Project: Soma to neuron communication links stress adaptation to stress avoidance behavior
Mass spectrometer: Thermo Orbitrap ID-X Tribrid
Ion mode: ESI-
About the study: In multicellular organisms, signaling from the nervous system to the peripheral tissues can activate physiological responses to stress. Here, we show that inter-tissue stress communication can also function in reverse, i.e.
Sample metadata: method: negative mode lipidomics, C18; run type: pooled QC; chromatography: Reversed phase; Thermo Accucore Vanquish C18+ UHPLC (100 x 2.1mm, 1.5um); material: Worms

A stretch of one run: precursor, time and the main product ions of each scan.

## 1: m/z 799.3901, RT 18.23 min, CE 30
m/z | rel. int.
---: | ---:
281.248 | 1000
339.325 | 216
195.886 | 116
441.988 | 113

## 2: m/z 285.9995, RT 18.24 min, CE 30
m/z | rel. int.
---: | ---:
59.014 | 1000
122.876 | 293
199.253 | 229
85.073 | 213

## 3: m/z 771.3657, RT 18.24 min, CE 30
m/z | rel. int.
---: | ---:
309.280 | 1000
303.234 | 796
295.266 | 248
119.035 | 241
304.238 | 236
152.996 | 221
310.284 | 203
281.249 | 136
121.029 | 133
650.607 | 114
301.218 | 88
519.277 | 85
113.947 | 80
718.993 | 76

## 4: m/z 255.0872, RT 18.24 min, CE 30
m/z | rel. int.
---: | ---:
255.233 | 1000
255.199 | 56
255.124 | 6

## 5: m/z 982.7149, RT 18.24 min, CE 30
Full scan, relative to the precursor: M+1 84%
m/z | rel. int.
---: | ---:
141.017 | 1000
588.671 | 324
596.690 | 324
772.909 | 315

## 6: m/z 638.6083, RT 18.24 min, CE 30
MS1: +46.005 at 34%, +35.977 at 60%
m/z | rel. int.
---: | ---:
638.617 | 1000
286.275 | 78
70.957 | 74
323.332 | 63
394.371 | 60
620.598 | 51
369.337 | 45
254.248 | 31
351.331 | 26
601.619 | 25
498.962 | 25

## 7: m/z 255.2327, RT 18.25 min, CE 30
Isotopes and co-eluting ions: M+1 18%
m/z | rel. int.
---: | ---:
255.233 | 1000
255.198 | 59
255.124 | 8

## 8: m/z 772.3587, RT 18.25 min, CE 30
m/z | rel. int.
---: | ---:
121.029 | 1000
650.610 | 815
602.584 | 44
408.387 | 43

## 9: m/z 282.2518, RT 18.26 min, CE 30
m/z | rel. int.
---: | ---:
282.252 | 1000
119.880 | 77
108.082 | 70
180.835 | 69

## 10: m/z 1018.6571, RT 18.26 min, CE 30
m/z | rel. int.
---: | ---:
283.263 | 1000
557.251 | 231
173.315 | 192

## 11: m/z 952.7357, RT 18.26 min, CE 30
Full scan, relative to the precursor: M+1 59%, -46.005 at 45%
m/z | rel. int.
---: | ---:
267.233 | 1000
952.738 | 350
655.292 | 118
105.120 | 105

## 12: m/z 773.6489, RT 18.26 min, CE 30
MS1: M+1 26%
m/z | rel. int.
---: | ---:
121.029 | 1000
651.613 | 784
122.033 | 149
650.608 | 148
652.614 | 84

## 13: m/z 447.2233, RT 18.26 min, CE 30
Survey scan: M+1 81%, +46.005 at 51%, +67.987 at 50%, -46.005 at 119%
m/z | rel. int.
---: | ---:
59.014 | 1000
138.018 | 583
110.093 | 546
387.163 | 542
397.264 | 537

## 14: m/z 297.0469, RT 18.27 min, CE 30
m/z | rel. int.
---: | ---:
297.244 | 1000
297.282 | 195
297.049 | 162
297.203 | 96
296.269 | 74

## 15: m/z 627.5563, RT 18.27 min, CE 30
m/z | rel. int.
---: | ---:
339.766 | 1000
78.491 | 964
114.677 | 922
426.132 | 899

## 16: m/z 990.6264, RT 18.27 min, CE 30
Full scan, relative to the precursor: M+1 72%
m/z | rel. int.
---: | ---:
255.233 | 1000
650.606 | 599
339.292 | 433

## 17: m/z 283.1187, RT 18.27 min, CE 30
m/z | rel. int.
---: | ---:
201.026 | 1000

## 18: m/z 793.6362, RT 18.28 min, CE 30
m/z | rel. int.
---: | ---:
141.017 | 1000
142.020 | 86

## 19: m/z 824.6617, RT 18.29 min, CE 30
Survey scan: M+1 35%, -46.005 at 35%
m/z | rel. int.
---: | ---:
173.045 | 1000
173.081 | 112
155.034 | 90
111.045 | 50

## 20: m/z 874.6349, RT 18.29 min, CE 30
m/z | rel. int.
---: | ---:
141.017 | 1000
801.685 | 324
99.468 | 68
330.259 | 62

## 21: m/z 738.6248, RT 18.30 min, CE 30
m/z | rel. int.
---: | ---:
87.009 | 1000
88.004 | 278
560.467 | 50
164.459 | 48
89.353 | 44
94.233 | 42

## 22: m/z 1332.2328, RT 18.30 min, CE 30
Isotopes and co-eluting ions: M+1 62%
m/z | rel. int.
---: | ---:
650.610 | 1000
651.608 | 181
932.920 | 80
798.509 | 73
660.251 | 68

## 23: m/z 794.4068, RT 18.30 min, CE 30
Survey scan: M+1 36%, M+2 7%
m/z | rel. int.
---: | ---:
141.017 | 1000
143.036 | 126
142.020 | 101
776.499 | 40

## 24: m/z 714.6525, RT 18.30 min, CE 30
m/z | rel. int.
---: | ---:
654.628 | 1000
653.622 | 158
411.402 | 129
412.408 | 109
652.617 | 106
423.405 | 93
410.399 | 81
424.409 | 74
618.611 | 65
253.217 | 62
654.767 | 58
254.222 | 55
367.361 | 50
655.633 | 50

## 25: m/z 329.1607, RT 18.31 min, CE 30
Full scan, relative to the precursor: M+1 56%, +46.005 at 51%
m/z | rel. int.
---: | ---:
329.162 | 1000
59.014 | 869
142.959 | 585
131.023 | 556
71.032 | 492

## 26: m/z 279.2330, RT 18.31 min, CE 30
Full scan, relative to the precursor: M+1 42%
m/z | rel. int.
---: | ---:
279.233 | 1000
59.989 | 99
75.682 | 93
55.674 | 90
114.758 | 89
65.559 | 85

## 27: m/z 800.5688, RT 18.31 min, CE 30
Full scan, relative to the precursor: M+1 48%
m/z | rel. int.
---: | ---:
295.264 | 1000
148.952 | 910
281.248 | 410
325.311 | 294
339.327 | 155
522.356 | 57
296.269 | 45

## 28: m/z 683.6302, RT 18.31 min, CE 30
m/z | rel. int.
---: | ---:
683.639 | 1000
623.609 | 176
398.373 | 115
397.370 | 96
441.414 | 81
453.415 | 66
75.961 | 56
351.362 | 46
440.408 | 46
352.366 | 43
665.624 | 38
622.598 | 38
241.219 | 34
253.217 | 32

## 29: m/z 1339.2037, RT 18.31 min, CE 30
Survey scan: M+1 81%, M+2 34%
m/z | rel. int.
---: | ---:
805.792 | 1000
233.867 | 924
632.106 | 821
196.835 | 789

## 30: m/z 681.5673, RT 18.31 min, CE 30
m/z | rel. int.
---: | ---:
621.602 | 1000
379.377 | 203
378.374 | 164
591.592 | 111
622.604 | 84
620.599 | 79
249.222 | 62
223.207 | 61
589.575 | 55
353.362 | 48
336.337 | 42
573.582 | 42

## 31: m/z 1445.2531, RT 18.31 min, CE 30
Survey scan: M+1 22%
m/z | rel. int.
---: | ---:
763.383 | 1000
594.771 | 940
632.373 | 780
554.313 | 765

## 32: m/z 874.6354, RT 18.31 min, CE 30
m/z | rel. int.
---: | ---:
801.686 | 1000
141.017 | 551
168.042 | 303
802.687 | 124
240.842 | 68
144.915 | 68
172.887 | 64
421.189 | 60
481.246 | 60
100.863 | 59
145.955 | 58
339.925 | 54

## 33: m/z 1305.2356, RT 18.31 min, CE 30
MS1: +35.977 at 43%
m/z | rel. int.
---: | ---:
651.611 | 1000
650.602 | 779
652.615 | 611
653.625 | 223
210.815 | 152
922.483 | 137
1163.330 | 137
394.650 | 124

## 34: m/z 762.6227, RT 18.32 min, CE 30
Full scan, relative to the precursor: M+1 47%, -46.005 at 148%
m/z | rel. int.
---: | ---:
218.095 | 1000
141.017 | 611
144.145 | 336
505.904 | 309
609.401 | 307
516.371 | 302

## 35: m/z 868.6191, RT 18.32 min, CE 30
m/z | rel. int.
---: | ---:
215.093 | 1000
217.003 | 701
217.109 | 503
217.073 | 359
701.085 | 339

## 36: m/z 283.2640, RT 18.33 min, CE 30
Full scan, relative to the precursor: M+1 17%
m/z | rel. int.
---: | ---:
283.264 | 1000
201.025 | 8

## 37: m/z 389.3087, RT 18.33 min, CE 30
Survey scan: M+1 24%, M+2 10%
m/z | rel. int.
---: | ---:
59.014 | 1000

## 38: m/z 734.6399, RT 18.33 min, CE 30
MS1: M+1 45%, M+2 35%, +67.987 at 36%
m/z | rel. int.
---: | ---:
83.025 | 1000
112.986 | 308
280.907 | 63

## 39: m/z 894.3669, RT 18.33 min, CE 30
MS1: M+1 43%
m/z | rel. int.
---: | ---:
100.934 | 1000
243.124 | 818
158.976 | 784
243.090 | 696
303.125 | 359
698.409 | 343

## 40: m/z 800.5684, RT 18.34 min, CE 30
m/z | rel. int.
---: | ---:
295.265 | 1000
296.268 | 622
148.953 | 418
325.311 | 342
326.316 | 234
281.249 | 227
267.234 | 187
282.253 | 132
268.237 | 90
140.013 | 73
150.056 | 54
420.148 | 52
353.344 | 49
339.326 | 47

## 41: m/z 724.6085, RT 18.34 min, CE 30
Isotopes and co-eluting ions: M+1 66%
m/z | rel. int.
---: | ---:
718.415 | 1000
143.945 | 946
287.084 | 901
87.937 | 839

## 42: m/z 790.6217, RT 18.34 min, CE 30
m/z | rel. int.
---: | ---:
139.007 | 1000
96.960 | 172
772.484 | 117
587.400 | 111
313.300 | 108
192.184 | 103
329.977 | 94

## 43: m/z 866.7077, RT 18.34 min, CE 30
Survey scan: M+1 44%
m/z | rel. int.
---: | ---:
215.092 | 1000
650.611 | 243
829.214 | 175
684.600 | 170
116.882 | 153
129.036 | 144

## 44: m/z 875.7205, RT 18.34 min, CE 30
m/z | rel. int.
---: | ---:
801.681 | 1000
168.043 | 362
141.017 | 271
802.682 | 236
824.237 | 93
700.076 | 85
440.812 | 81
270.720 | 76

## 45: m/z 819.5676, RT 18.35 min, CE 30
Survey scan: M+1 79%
m/z | rel. int.
---: | ---:
759.552 | 1000
760.556 | 755
816.588 | 454
221.212 | 380

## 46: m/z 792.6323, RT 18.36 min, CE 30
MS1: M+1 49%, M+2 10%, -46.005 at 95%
m/z | rel. int.
---: | ---:
141.017 | 1000

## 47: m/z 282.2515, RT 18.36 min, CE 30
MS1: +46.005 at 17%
m/z | rel. int.
---: | ---:
282.253 | 1000
201.026 | 97
68.067 | 74
152.139 | 70

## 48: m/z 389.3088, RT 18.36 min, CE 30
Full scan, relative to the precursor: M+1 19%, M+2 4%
m/z | rel. int.
---: | ---:
59.014 | 1000
60.017 | 118
328.652 | 99
64.624 | 82
69.247 | 79

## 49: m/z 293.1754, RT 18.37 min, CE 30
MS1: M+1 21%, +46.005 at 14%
m/z | rel. int.
---: | ---:
193.160 | 1000
293.178 | 803
249.187 | 389
53.919 | 244
159.101 | 225

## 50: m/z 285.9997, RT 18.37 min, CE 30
m/z | rel. int.
---: | ---:
59.014 | 1000
50.073 | 179
196.234 | 174
51.897 | 159

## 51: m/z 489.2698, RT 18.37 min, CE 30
m/z | rel. int.
---: | ---:
59.014 | 1000
97.066 | 472
87.009 | 439
228.925 | 374

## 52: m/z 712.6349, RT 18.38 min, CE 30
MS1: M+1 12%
m/z | rel. int.
---: | ---:
653.623 | 1000
652.619 | 200
411.404 | 109
423.403 | 85
410.398 | 85
253.217 | 81
651.611 | 70
422.401 | 65
368.363 | 44
654.628 | 42

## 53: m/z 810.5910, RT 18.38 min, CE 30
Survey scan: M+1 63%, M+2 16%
m/z | rel. int.
---: | ---:
100.934 | 1000
158.975 | 712
104.143 | 55

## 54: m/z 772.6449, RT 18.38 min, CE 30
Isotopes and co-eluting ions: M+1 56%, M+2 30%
m/z | rel. int.
---: | ---:
309.279 | 1000
121.029 | 937
650.606 | 839
295.266 | 324
281.249 | 278
682.638 | 179
310.285 | 94
89.025 | 92
158.977 | 81
358.729 | 75
259.957 | 69
270.255 | 67

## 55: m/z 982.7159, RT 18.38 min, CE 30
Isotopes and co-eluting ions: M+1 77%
m/z | rel. int.
---: | ---:
141.017 | 1000
840.698 | 415
862.673 | 250
660.633 | 141
678.638 | 118
508.916 | 93
138.149 | 66

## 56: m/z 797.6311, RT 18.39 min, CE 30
m/z | rel. int.
---: | ---:
112.986 | 1000
145.051 | 182
728.703 | 176
373.936 | 166
319.868 | 149

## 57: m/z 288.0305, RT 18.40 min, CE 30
m/z | rel. int.
---: | ---:
59.014 | 1000
227.973 | 148
203.973 | 129
185.963 | 43

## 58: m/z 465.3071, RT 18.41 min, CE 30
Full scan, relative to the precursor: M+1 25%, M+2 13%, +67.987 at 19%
m/z | rel. int.
---: | ---:
59.014 | 1000
405.288 | 284
158.087 | 80
71.053 | 74

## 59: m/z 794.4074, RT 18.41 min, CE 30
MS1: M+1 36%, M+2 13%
m/z | rel. int.
---: | ---:
141.016 | 1000
316.280 | 876
91.338 | 872

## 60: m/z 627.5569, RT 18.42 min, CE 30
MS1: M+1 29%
m/z | rel. int.
---: | ---:
575.056 | 1000
158.466 | 975
332.088 | 877
127.472 | 830

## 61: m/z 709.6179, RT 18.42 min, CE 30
m/z | rel. int.
---: | ---:
650.609 | 1000
619.589 | 428
337.349 | 87
408.384 | 80
507.223 | 51

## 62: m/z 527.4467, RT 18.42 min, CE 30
m/z | rel. int.
---: | ---:
527.446 | 1000
61.988 | 108
121.030 | 98
98.043 | 95
141.168 | 87
197.883 | 86

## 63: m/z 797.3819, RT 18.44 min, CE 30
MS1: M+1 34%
m/z | rel. int.
---: | ---:
112.985 | 1000
158.036 | 854
438.792 | 830
414.696 | 807
359.022 | 738

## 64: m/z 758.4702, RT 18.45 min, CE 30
m/z | rel. int.
---: | ---:
303.232 | 1000
152.996 | 273
305.248 | 235
277.218 | 206
275.203 | 196
304.236 | 130
439.224 | 81
118.120 | 75
285.272 | 69
383.273 | 62
610.614 | 59

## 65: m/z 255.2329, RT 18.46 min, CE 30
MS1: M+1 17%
m/z | rel. int.
---: | ---:
255.233 | 1000
173.045 | 8

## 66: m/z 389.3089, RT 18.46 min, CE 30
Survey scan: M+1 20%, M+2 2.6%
m/z | rel. int.
---: | ---:
59.014 | 1000
369.283 | 44

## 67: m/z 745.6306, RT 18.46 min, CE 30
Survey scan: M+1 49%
m/z | rel. int.
---: | ---:
277.218 | 1000
119.542 | 735
210.555 | 692
141.235 | 651
161.723 | 608
219.672 | 608

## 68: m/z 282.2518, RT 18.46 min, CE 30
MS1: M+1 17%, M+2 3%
m/z | rel. int.
---: | ---:
282.252 | 1000
201.024 | 85
59.014 | 69
193.071 | 60

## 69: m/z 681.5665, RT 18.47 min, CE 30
m/z | rel. int.
---: | ---:
622.613 | 1000
621.600 | 263
378.374 | 238
590.589 | 104
392.387 | 76
177.911 | 75
385.995 | 69
469.493 | 68
219.997 | 61

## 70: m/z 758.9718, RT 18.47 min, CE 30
m/z | rel. int.
---: | ---:
303.233 | 1000
277.217 | 296
305.249 | 212
304.237 | 201
152.996 | 189
275.201 | 186
309.281 | 78
429.154 | 76
285.214 | 67

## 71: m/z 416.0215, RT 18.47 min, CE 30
m/z | rel. int.
---: | ---:
59.014 | 1000
181.044 | 119
325.242 | 114
165.115 | 104

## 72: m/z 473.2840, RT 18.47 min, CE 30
m/z | rel. int.
---: | ---:
473.281 | 1000
59.014 | 329
73.030 | 75
84.987 | 66

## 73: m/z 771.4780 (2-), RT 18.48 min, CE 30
m/z | rel. int.
---: | ---:
303.233 | 1000
304.237 | 156
439.224 | 130
152.996 | 127

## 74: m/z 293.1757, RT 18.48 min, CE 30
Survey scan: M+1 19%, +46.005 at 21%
m/z | rel. int.
---: | ---:
193.160 | 1000
249.187 | 629
293.178 | 537
71.088 | 200
221.157 | 186

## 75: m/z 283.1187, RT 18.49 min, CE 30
m/z | rel. int.
---: | ---:
283.264 | 1000
282.251 | 16
283.197 | 12

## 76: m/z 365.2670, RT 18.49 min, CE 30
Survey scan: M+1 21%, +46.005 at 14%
m/z | rel. int.
---: | ---:
283.265 | 1000
365.266 | 139
106.905 | 95
53.955 | 92

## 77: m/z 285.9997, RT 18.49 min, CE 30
m/z | rel. int.
---: | ---:
59.014 | 1000
73.917 | 232
187.208 | 187

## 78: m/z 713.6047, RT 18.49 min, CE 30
m/z | rel. int.
---: | ---:
653.627 | 1000
652.623 | 125
129.121 | 68
86.974 | 64
421.294 | 64

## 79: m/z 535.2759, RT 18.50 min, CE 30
m/z | rel. int.
---: | ---:
57.035 | 1000
62.360 | 951
196.657 | 886
78.785 | 803
427.638 | 796
141.607 | 796

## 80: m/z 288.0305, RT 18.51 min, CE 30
m/z | rel. int.
---: | ---:
59.014 | 1000
227.973 | 165
203.973 | 154
228.981 | 43

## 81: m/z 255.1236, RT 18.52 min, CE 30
m/z | rel. int.
---: | ---:
255.123 | 1000
59.014 | 777

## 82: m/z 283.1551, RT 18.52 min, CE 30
m/z | rel. int.
---: | ---:
283.264 | 1000
283.198 | 9

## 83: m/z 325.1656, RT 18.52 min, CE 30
m/z | rel. int.
---: | ---:
325.169 | 1000
59.014 | 685
281.214 | 540

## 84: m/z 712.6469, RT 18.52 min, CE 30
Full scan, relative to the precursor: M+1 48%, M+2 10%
m/z | rel. int.
---: | ---:
653.629 | 1000
654.629 | 101
324.167 | 73
233.126 | 61

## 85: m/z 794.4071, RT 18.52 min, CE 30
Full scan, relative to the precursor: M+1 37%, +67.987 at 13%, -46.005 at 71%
m/z | rel. int.
---: | ---:
100.934 | 1000
765.585 | 542
158.976 | 481
780.598 | 338
361.859 | 304
294.294 | 291
167.081 | 270
338.098 | 268
129.094 | 267
338.150 | 248

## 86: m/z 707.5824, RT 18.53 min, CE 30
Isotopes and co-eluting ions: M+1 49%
m/z | rel. int.
---: | ---:
664.630 | 1000
100.934 | 824
147.406 | 615
96.441 | 590
177.414 | 562
184.449 | 546
254.095 | 534
95.431 | 528
118.795 | 507
84.143 | 507

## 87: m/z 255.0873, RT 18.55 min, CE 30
m/z | rel. int.
---: | ---:
255.233 | 1000
255.199 | 64
255.259 | 18
255.162 | 9
255.124 | 8

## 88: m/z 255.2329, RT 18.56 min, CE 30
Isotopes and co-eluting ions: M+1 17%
m/z | rel. int.
---: | ---:
255.233 | 1000
173.046 | 8
87.008 | 5

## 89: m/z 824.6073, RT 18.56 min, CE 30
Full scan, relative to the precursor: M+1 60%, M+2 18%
m/z | rel. int.
---: | ---:
100.933 | 1000
158.975 | 685
97.066 | 47

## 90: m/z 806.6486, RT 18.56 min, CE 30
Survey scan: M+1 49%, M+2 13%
m/z | rel. int.
---: | ---:
141.017 | 1000
664.629 | 62

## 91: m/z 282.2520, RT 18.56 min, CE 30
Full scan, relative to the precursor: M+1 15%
m/z | rel. int.
---: | ---:
282.252 | 1000
201.026 | 165
61.668 | 70
50.243 | 67
50.420 | 65
205.373 | 65
76.232 | 61
